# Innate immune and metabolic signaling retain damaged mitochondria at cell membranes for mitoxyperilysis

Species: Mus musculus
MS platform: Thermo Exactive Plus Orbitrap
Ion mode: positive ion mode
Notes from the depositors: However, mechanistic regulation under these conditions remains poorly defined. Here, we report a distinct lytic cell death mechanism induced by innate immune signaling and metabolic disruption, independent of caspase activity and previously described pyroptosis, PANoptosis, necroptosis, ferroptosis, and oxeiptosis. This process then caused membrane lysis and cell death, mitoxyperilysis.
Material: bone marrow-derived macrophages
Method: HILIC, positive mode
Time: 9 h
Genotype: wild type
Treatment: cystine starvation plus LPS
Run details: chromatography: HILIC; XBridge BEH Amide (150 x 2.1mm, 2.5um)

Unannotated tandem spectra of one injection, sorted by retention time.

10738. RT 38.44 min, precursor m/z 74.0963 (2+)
| m/z | rel. int. |
|---|---|
| 56.050 | 5 |
| 57.034 | 10 |
| 74.096 | 100 |

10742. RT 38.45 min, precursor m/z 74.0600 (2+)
| m/z | rel. int. |
|---|---|
| 56.050 | 14 |
| 57.034 | 33 |
| 74.060 | 100 |

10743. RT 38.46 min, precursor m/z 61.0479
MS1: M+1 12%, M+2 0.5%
| m/z | rel. int. |
|---|---|
| 61.042 | 17 |
| 61.048 | 100 |

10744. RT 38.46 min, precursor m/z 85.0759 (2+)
| m/z | rel. int. |
|---|---|
| 53.436 | 2 |
| 54.141 | 2 |
| 57.070 | 3 |
| 57.292 | 2 |
| 58.065 | 22 |
| 58.948 | 2 |
| 61.263 | 2 |
| 62.295 | 2 |
| 65.039 | 2 |
| 65.327 | 2 |
| 65.333 | 2 |
| 67.054 | 11 |
| 67.240 | 2 |
| 68.050 | 36 |
| 71.053 | 2 |
| 85.076 | 100 |

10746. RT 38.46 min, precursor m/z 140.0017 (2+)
| m/z | rel. int. |
|---|---|
| 56.965 | 20 |
| 98.975 | 100 |
| 116.986 | 92 |
| 134.996 | 54 |
| 153.007 | 5 |

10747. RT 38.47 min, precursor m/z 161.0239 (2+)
| m/z | rel. int. |
|---|---|
| 57.070 | 4 |
| 87.044 | 25 |
| 101.008 | 14 |
| 105.070 | 4 |
| 119.019 | 100 |
| 133.065 | 11 |
| 137.029 | 31 |
| 143.036 | 5 |
| 179.040 | 5 |

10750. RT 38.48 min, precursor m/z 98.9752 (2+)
| m/z | rel. int. |
|---|---|
| 56.965 | 100 |
| 98.975 | 45 |
| 116.986 | 39 |

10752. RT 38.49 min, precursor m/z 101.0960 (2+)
| m/z | rel. int. |
|---|---|
| 53.003 | 7 |
| 55.055 | 32 |
| 56.050 | 9 |
| 57.070 | 100 |
| 59.049 | 6 |
| 59.061 | 39 |
| 60.045 | 10 |
| 72.081 | 6 |
| 84.044 | 4 |
| 119.019 | 12 |

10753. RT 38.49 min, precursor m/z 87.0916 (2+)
| m/z | rel. int. |
|---|---|
| 59.049 | 4 |
| 59.061 | 5 |
| 70.065 | 62 |
| 87.092 | 100 |

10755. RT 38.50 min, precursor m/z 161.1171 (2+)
| m/z | rel. int. |
|---|---|
| 87.044 | 16 |
| 101.008 | 12 |
| 119.019 | 100 |
| 119.085 | 4 |
| 133.065 | 12 |
| 133.101 | 3 |
| 137.029 | 33 |
| 143.036 | 5 |
| 179.040 | 7 |

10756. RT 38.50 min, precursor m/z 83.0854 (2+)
| m/z | rel. int. |
|---|---|
| 53.039 | 4 |
| 55.055 | 100 |
| 56.050 | 16 |
| 83.085 | 8 |

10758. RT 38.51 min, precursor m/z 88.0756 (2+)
| m/z | rel. int. |
|---|---|
| 60.045 | 2 |
| 70.065 | 31 |
| 71.049 | 2 |
| 71.068 | 2 |
| 72.998 | 4 |
| 88.076 | 100 |

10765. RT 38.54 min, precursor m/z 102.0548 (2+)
| m/z | rel. int. |
|---|---|
| 56.050 | 100 |
| 57.070 | 4 |
| 58.074 | 4 |
| 60.045 | 7 |
| 74.060 | 4 |
| 84.044 | 24 |
| 102.055 | 20 |

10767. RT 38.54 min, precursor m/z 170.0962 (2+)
| m/z | rel. int. |
|---|---|
| 59.061 | 1 |
| 68.050 | 2 |
| 70.065 | 4 |
| 92.049 | 9 |
| 93.057 | 7 |
| 111.092 | 27 |
| 170.096 | 100 |
| 175.972 | 1 |

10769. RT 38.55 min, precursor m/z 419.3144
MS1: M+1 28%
| m/z | rel. int. |
|---|---|
| 57.070 | 54 |
| 71.086 | 100 |
| 85.101 | 54 |
| 149.023 | 98 |

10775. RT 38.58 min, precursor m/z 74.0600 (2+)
| m/z | rel. int. |
|---|---|
| 56.050 | 15 |
| 57.034 | 32 |
| 74.060 | 100 |

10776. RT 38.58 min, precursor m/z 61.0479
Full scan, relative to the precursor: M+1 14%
| m/z | rel. int. |
|---|---|
| 61.042 | 18 |
| 61.048 | 100 |

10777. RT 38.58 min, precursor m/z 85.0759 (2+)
| m/z | rel. int. |
|---|---|
| 50.642 | 2 |
| 51.061 | 2 |
| 57.034 | 3 |
| 57.095 | 2 |
| 57.423 | 2 |
| 58.065 | 14 |
| 67.054 | 14 |
| 68.050 | 39 |
| 76.320 | 2 |
| 79.119 | 2 |
| 82.039 | 2 |
| 82.820 | 2 |
| 85.076 | 100 |
| 104.722 | 2 |

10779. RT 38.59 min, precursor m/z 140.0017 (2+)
| m/z | rel. int. |
|---|---|
| 56.965 | 16 |
| 98.975 | 100 |
| 116.986 | 92 |
| 134.996 | 59 |
| 153.007 | 7 |

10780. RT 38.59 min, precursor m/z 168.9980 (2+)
| m/z | rel. int. |
|---|---|
| 67.054 | 1 |
| 78.985 | 1 |
| 81.070 | 3 |
| 85.028 | 1 |
| 95.086 | 2 |
| 96.995 | 1 |
| 109.065 | 5 |
| 122.956 | 1 |
| 123.080 | 3 |
| 123.117 | 2 |
| 150.988 | 1 |
| 158.978 | 6 |
| 168.998 | 100 |
| 174.972 | 15 |
| 187.009 | 2 |

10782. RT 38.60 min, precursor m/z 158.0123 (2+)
| m/z | rel. int. |
|---|---|
| 56.965 | 7 |
| 98.975 | 100 |
| 116.972 | 14 |
| 116.986 | 95 |
| 134.996 | 53 |
| 152.969 | 5 |
| 153.007 | 7 |

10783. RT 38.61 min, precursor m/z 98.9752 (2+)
| m/z | rel. int. |
|---|---|
| 56.965 | 100 |
| 98.975 | 46 |
| 116.986 | 42 |

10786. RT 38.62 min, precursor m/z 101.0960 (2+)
| m/z | rel. int. |
|---|---|
| 53.003 | 5 |
| 55.055 | 32 |
| 56.050 | 8 |
| 57.070 | 100 |
| 59.049 | 7 |
| 59.061 | 39 |
| 60.045 | 10 |
| 72.081 | 5 |
| 84.044 | 4 |
| 119.019 | 11 |

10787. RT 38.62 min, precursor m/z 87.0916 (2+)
| m/z | rel. int. |
|---|---|
| 53.039 | 2 |
| 59.049 | 5 |
| 59.061 | 3 |
| 69.033 | 2 |
| 70.065 | 61 |
| 87.092 | 100 |

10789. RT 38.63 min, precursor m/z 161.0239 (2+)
| m/z | rel. int. |
|---|---|
| 57.070 | 5 |
| 87.044 | 23 |
| 101.008 | 9 |
| 105.070 | 4 |
| 119.019 | 100 |
| 133.065 | 13 |
| 133.101 | 4 |
| 137.029 | 28 |
| 143.035 | 7 |
| 179.040 | 7 |

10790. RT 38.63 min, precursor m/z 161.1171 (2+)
| m/z | rel. int. |
|---|---|
| 87.044 | 20 |
| 101.008 | 12 |
| 105.070 | 4 |
| 119.019 | 100 |
| 133.065 | 12 |
| 137.029 | 36 |
| 143.035 | 9 |
| 179.040 | 6 |

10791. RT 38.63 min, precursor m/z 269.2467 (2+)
| m/z | rel. int. |
|---|---|
| 55.055 | 15 |
| 57.070 | 33 |
| 69.070 | 35 |
| 71.086 | 10 |
| 81.070 | 21 |
| 83.085 | 36 |
| 93.070 | 11 |
| 95.085 | 17 |
| 97.065 | 11 |
| 97.101 | 33 |
| 107.086 | 11 |
| 109.101 | 14 |
| 111.008 | 19 |
| 121.101 | 20 |
| 135.117 | 25 |
| 139.003 | 100 |
| 149.133 | 14 |
| 157.013 | 36 |

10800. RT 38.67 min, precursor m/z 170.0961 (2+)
| m/z | rel. int. |
|---|---|
| 59.061 | 2 |
| 68.050 | 2 |
| 70.065 | 4 |
| 92.049 | 9 |
| 93.057 | 7 |
| 111.092 | 29 |
| 170.096 | 100 |
| 175.972 | 2 |

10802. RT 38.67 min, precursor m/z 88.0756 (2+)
| m/z | rel. int. |
|---|---|
| 60.045 | 2 |
| 70.065 | 33 |
| 71.049 | 2 |
| 71.069 | 2 |
| 72.998 | 5 |
| 88.076 | 100 |

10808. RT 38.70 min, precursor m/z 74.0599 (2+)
| m/z | rel. int. |
|---|---|
| 56.050 | 14 |
| 57.034 | 31 |
| 74.060 | 100 |

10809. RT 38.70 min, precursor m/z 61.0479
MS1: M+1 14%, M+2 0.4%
| m/z | rel. int. |
|---|---|
| 61.042 | 17 |
| 61.048 | 100 |

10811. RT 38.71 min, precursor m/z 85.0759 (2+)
| m/z | rel. int. |
|---|---|
| 54.225 | 2 |
| 54.227 | 2 |
| 55.055 | 2 |
| 57.034 | 3 |
| 57.070 | 4 |
| 58.065 | 12 |
| 67.054 | 16 |
| 68.050 | 31 |
| 82.876 | 2 |
| 85.076 | 100 |
| 87.448 | 2 |
| 88.486 | 2 |
| 89.882 | 2 |
| 95.666 | 2 |
| 97.819 | 2 |
| 100.430 | 2 |
| 102.803 | 3 |
| 104.502 | 2 |

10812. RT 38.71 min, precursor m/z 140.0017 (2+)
| m/z | rel. int. |
|---|---|
| 56.965 | 15 |
| 98.975 | 100 |
| 116.986 | 98 |
| 134.996 | 54 |
| 153.007 | 6 |

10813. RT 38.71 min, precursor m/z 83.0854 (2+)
| m/z | rel. int. |
|---|---|
| 53.003 | 3 |
| 53.039 | 5 |
| 55.055 | 100 |
| 56.050 | 19 |
| 83.085 | 8 |

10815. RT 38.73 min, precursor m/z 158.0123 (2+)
| m/z | rel. int. |
|---|---|
| 56.965 | 7 |
| 98.975 | 100 |
| 116.972 | 13 |
| 116.986 | 91 |
| 134.996 | 55 |
| 152.969 | 4 |
| 153.007 | 6 |

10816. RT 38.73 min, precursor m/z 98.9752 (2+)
| m/z | rel. int. |
|---|---|
| 56.965 | 100 |
| 98.975 | 48 |
| 116.986 | 42 |

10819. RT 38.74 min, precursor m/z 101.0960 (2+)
| m/z | rel. int. |
|---|---|
| 53.003 | 6 |
| 55.055 | 34 |
| 56.050 | 9 |
| 57.070 | 100 |
| 59.049 | 8 |
| 59.061 | 38 |
| 60.045 | 10 |
| 72.081 | 4 |
| 84.044 | 3 |
| 119.019 | 11 |

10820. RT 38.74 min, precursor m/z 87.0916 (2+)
| m/z | rel. int. |
|---|---|
| 59.049 | 4 |
| 59.061 | 4 |
| 70.065 | 58 |
| 87.092 | 100 |

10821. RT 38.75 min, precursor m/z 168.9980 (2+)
| m/z | rel. int. |
|---|---|
| 57.070 | 1 |
| 81.070 | 2 |
| 95.085 | 1 |
| 109.065 | 3 |
| 109.101 | 1 |
| 123.080 | 2 |
| 123.117 | 1 |
| 156.962 | 1 |
| 158.977 | 5 |
| 168.998 | 100 |
| 174.972 | 15 |
| 187.009 | 2 |

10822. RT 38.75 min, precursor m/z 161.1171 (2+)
| m/z | rel. int. |
|---|---|
| 57.070 | 4 |
| 72.081 | 4 |
| 87.044 | 28 |
| 101.008 | 14 |
| 105.070 | 4 |
| 119.019 | 100 |
| 119.086 | 5 |
| 133.065 | 14 |
| 137.029 | 37 |
| 143.036 | 7 |
| 179.040 | 5 |

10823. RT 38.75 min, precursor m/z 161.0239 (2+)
| m/z | rel. int. |
|---|---|
| 87.044 | 23 |
| 101.008 | 15 |
| 105.070 | 4 |
| 119.019 | 100 |
| 133.065 | 11 |
| 137.030 | 34 |
| 179.040 | 6 |

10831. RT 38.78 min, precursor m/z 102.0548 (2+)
| m/z | rel. int. |
|---|---|
| 56.050 | 100 |
| 57.070 | 5 |
| 58.073 | 4 |
| 60.045 | 7 |
| 74.060 | 4 |
| 84.044 | 23 |
| 102.055 | 16 |

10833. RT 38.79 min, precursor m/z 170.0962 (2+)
| m/z | rel. int. |
|---|---|
| 59.061 | 1 |
| 68.050 | 3 |
| 70.065 | 4 |
| 92.049 | 9 |
| 93.057 | 8 |
| 111.092 | 24 |
| 112.076 | 1 |
| 170.096 | 100 |

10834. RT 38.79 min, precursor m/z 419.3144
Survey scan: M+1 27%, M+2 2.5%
| m/z | rel. int. |
|---|---|
| 57.070 | 48 |
| 71.086 | 100 |
| 85.101 | 49 |
| 149.023 | 89 |

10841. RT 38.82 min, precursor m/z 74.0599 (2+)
| m/z | rel. int. |
|---|---|
| 56.050 | 14 |
| 57.034 | 35 |
| 74.060 | 100 |

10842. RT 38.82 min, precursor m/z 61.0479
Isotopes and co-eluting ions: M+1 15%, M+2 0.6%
| m/z | rel. int. |
|---|---|
| 61.042 | 18 |
| 61.048 | 100 |

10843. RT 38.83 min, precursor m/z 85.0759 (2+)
| m/z | rel. int. |
|---|---|
| 53.048 | 2 |
| 57.070 | 3 |
| 58.065 | 23 |
| 58.840 | 2 |
| 67.054 | 22 |
| 68.024 | 2 |
| 68.050 | 45 |
| 69.813 | 3 |
| 71.557 | 2 |
| 76.919 | 3 |
| 82.260 | 2 |
| 85.076 | 100 |

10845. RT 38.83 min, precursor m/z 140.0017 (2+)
| m/z | rel. int. |
|---|---|
| 56.965 | 17 |
| 98.975 | 100 |
| 116.986 | 83 |
| 134.996 | 50 |
| 153.007 | 6 |

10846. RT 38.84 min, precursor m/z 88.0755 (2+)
| m/z | rel. int. |
|---|---|
| 60.045 | 2 |
| 70.065 | 32 |
| 71.049 | 2 |
| 71.069 | 3 |
| 72.998 | 3 |
| 88.076 | 100 |

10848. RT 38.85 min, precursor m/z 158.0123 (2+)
| m/z | rel. int. |
|---|---|
| 56.965 | 7 |
| 98.975 | 100 |
| 116.972 | 13 |
| 116.986 | 89 |
| 134.996 | 54 |
| 152.969 | 4 |
| 153.007 | 7 |

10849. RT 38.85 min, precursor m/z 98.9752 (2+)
| m/z | rel. int. |
|---|---|
| 56.965 | 100 |
| 71.049 | 3 |
| 98.975 | 47 |
| 116.986 | 40 |

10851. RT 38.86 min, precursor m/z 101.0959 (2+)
| m/z | rel. int. |
|---|---|
| 53.003 | 7 |
| 55.055 | 33 |
| 56.050 | 8 |
| 57.070 | 100 |
| 59.049 | 7 |
| 59.061 | 32 |
| 60.045 | 9 |
| 72.081 | 6 |
| 84.044 | 3 |
| 119.019 | 10 |

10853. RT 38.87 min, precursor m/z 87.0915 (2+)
| m/z | rel. int. |
|---|---|
| 53.039 | 2 |
| 59.049 | 3 |
| 59.061 | 5 |
| 69.034 | 2 |
| 70.065 | 59 |
| 87.092 | 100 |

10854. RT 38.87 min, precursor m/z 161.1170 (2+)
| m/z | rel. int. |
|---|---|
| 57.070 | 6 |
| 87.044 | 28 |
| 101.008 | 15 |
| 105.070 | 4 |
| 119.019 | 100 |
| 119.086 | 5 |
| 120.020 | 4 |
| 133.065 | 14 |
| 137.029 | 38 |
| 143.036 | 6 |
| 179.040 | 6 |

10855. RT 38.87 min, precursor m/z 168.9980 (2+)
| m/z | rel. int. |
|---|---|
| 57.070 | 1 |
| 81.070 | 3 |
| 85.028 | 1 |
| 95.085 | 1 |
| 109.065 | 3 |
| 109.101 | 1 |
| 123.080 | 1 |
| 158.977 | 5 |
| 168.998 | 100 |
| 174.972 | 13 |
| 187.009 | 2 |

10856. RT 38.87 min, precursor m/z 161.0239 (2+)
| m/z | rel. int. |
|---|---|
| 87.044 | 26 |
| 101.008 | 14 |
| 105.070 | 4 |
| 119.019 | 100 |
| 133.065 | 14 |
| 137.029 | 36 |
| 143.036 | 7 |
| 179.040 | 5 |

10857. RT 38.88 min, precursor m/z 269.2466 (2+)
| m/z | rel. int. |
|---|---|
| 55.054 | 11 |
| 57.070 | 38 |
| 69.070 | 39 |
| 71.086 | 15 |
| 81.070 | 20 |
| 83.085 | 37 |
| 95.085 | 20 |
| 97.065 | 13 |
| 97.101 | 28 |
| 107.085 | 16 |
| 109.101 | 13 |
| 111.008 | 19 |
| 121.101 | 27 |
| 135.117 | 21 |
| 139.003 | 100 |
| 149.132 | 13 |
| 157.013 | 33 |
| 219.211 | 11 |

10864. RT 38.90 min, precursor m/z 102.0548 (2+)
| m/z | rel. int. |
|---|---|
| 56.050 | 100 |
| 57.070 | 5 |
| 58.073 | 5 |
| 60.045 | 7 |
| 74.060 | 4 |
| 84.044 | 27 |
| 102.055 | 17 |

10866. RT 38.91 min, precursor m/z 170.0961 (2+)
| m/z | rel. int. |
|---|---|
| 59.061 | 2 |
| 68.049 | 2 |
| 70.065 | 5 |
| 92.049 | 9 |
| 93.057 | 7 |
| 111.092 | 27 |
| 170.096 | 100 |
| 175.972 | 1 |

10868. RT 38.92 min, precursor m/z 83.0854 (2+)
| m/z | rel. int. |
|---|---|
| 53.002 | 4 |
| 55.055 | 100 |
| 56.050 | 18 |
| 83.085 | 7 |

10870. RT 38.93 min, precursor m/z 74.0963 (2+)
| m/z | rel. int. |
|---|---|
| 56.050 | 5 |
| 57.034 | 10 |
| 59.037 | 1 |
| 74.096 | 100 |

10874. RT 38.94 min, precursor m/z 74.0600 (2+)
| m/z | rel. int. |
|---|---|
| 56.050 | 15 |
| 57.034 | 32 |
| 74.060 | 100 |

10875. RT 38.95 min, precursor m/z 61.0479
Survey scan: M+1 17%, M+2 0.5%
| m/z | rel. int. |
|---|---|
| 61.042 | 17 |
| 61.048 | 100 |

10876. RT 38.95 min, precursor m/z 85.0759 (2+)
| m/z | rel. int. |
|---|---|
| 52.080 | 2 |
| 53.500 | 2 |
| 55.448 | 2 |
| 57.034 | 3 |
| 57.070 | 6 |
| 58.065 | 11 |
| 59.795 | 2 |
| 65.398 | 2 |
| 66.357 | 2 |
| 67.054 | 20 |
| 68.050 | 32 |
| 68.704 | 2 |
| 72.451 | 2 |
| 79.578 | 3 |
| 81.417 | 4 |
| 85.076 | 100 |
| 93.423 | 2 |
| 102.411 | 2 |

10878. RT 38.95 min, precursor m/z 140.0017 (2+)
| m/z | rel. int. |
|---|---|
| 56.965 | 12 |
| 98.975 | 100 |
| 116.986 | 94 |
| 134.996 | 53 |
| 153.007 | 6 |

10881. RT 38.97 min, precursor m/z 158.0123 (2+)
| m/z | rel. int. |
|---|---|
| 56.965 | 8 |
| 98.975 | 100 |
| 116.972 | 13 |
| 116.986 | 90 |
| 134.996 | 53 |
| 152.969 | 6 |
| 153.007 | 7 |

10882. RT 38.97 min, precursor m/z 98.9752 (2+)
| m/z | rel. int. |
|---|---|
| 56.965 | 100 |
| 71.049 | 3 |
| 98.975 | 46 |
| 116.986 | 40 |

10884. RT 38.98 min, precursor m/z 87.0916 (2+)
| m/z | rel. int. |
|---|---|
| 59.049 | 4 |
| 59.061 | 3 |
| 70.065 | 67 |
| 87.092 | 100 |

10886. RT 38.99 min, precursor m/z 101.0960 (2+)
| m/z | rel. int. |
|---|---|
| 53.003 | 7 |
| 55.055 | 34 |
| 56.050 | 9 |
| 57.070 | 100 |
| 59.049 | 7 |
| 59.061 | 35 |
| 60.045 | 9 |
| 72.081 | 5 |
| 83.049 | 3 |
| 84.044 | 3 |
| 119.019 | 9 |

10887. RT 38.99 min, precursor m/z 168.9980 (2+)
| m/z | rel. int. |
|---|---|
| 81.070 | 3 |
| 85.028 | 1 |
| 95.086 | 1 |
| 96.995 | 1 |
| 109.065 | 4 |
| 111.080 | 1 |
| 123.080 | 2 |
| 123.117 | 1 |
| 140.967 | 1 |
| 156.962 | 1 |
| 158.977 | 6 |
| 168.998 | 100 |
| 174.973 | 16 |
| 187.009 | 2 |

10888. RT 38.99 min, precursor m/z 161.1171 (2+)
| m/z | rel. int. |
|---|---|
| 57.070 | 4 |
| 87.044 | 26 |
| 101.008 | 15 |
| 105.070 | 6 |
| 119.019 | 100 |
| 119.085 | 4 |
| 120.020 | 5 |
| 133.065 | 12 |
| 137.030 | 31 |
| 179.040 | 7 |

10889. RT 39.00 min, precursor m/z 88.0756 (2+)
| m/z | rel. int. |
|---|---|
| 60.045 | 2 |
| 70.065 | 28 |
| 71.049 | 2 |
| 71.068 | 2 |
| 72.998 | 3 |
| 76.515 | 1 |
| 88.076 | 100 |

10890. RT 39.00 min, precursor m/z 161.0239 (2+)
| m/z | rel. int. |
|---|---|
| 57.070 | 4 |
| 87.044 | 26 |
| 101.008 | 15 |
| 105.070 | 4 |
| 119.019 | 100 |
| 119.086 | 4 |
| 120.020 | 4 |
| 133.065 | 12 |
| 133.101 | 4 |
| 137.029 | 31 |
| 143.036 | 5 |
| 144.102 | 4 |
| 179.040 | 6 |

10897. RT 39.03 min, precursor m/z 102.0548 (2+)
| m/z | rel. int. |
|---|---|
| 56.050 | 100 |
| 57.070 | 5 |
| 58.074 | 4 |
| 60.045 | 7 |
| 74.060 | 4 |
| 84.044 | 25 |
| 102.055 | 19 |
